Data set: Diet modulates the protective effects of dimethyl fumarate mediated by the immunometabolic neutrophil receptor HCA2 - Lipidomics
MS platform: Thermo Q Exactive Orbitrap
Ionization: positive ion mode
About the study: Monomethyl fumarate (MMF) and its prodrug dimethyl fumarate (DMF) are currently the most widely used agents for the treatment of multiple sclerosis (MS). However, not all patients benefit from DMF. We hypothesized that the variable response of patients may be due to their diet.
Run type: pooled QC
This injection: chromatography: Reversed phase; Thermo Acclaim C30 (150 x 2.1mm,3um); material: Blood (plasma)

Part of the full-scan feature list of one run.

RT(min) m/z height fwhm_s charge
21.73 659.598 3.1e6 14 -
21.73 938.857 3.0e6 25 -
21.73 966.887 1.9e6 22 -
21.73 879.742 1.5e6 20 -
21.78 989.850 5.9e6 11 -
21.83 920.864 8.9e6 14 1
21.83 1352.293 8.7e6 9 1
21.83 858.828 3.4e6 9 -
21.83 1968.818 3.2e6 14 -
21.83 926.818 1.3e6 31 -
21.83 780.781 1.1e6 11 -
21.88 591.571 1.4e7 11 1
21.88 946.880 9.5e6 20 1
21.88 1320.074 7.9e6 8 -
21.88 972.895 7.8e6 14 1
21.88 287.273 6.0e6 14 1
21.88 942.885 6.0e6 20 -
21.88 651.608 5.7e6 20 -
21.88 1320.406 4.9e6 8 -
21.88 894.849 4.8e6 14 1
21.88 652.611 3.9e6 17 -
21.88 832.813 2.6e6 11 -
21.88 285.257 1.2e6 11 -
21.92 838.822 9.8e6 20 1
21.92 617.587 9.0e6 14 1
21.92 369.327 6.7e6 17 -
21.92 2595.426 5.2e6 8 1
21.92 737.695 5.0e6 14 1
21.92 869.793 4.1e6 17 1
21.92 843.778 3.6e6 11 -
21.92 998.911 2.1e6 20 1
21.92 301.288 1.8e6 11 -
21.92 369.389 1.5e6 11 -
21.92 261.257 1.2e6 11 -
21.92 948.846 6.5e5 23 -
21.97 1955.810 9.8e6 11 1
21.97 1299.255 8.8e6 14 -
21.97 994.941 7.4e6 11 -
21.97 895.809 4.8e6 16 1
21.97 1341.292 4.3e6 16 1
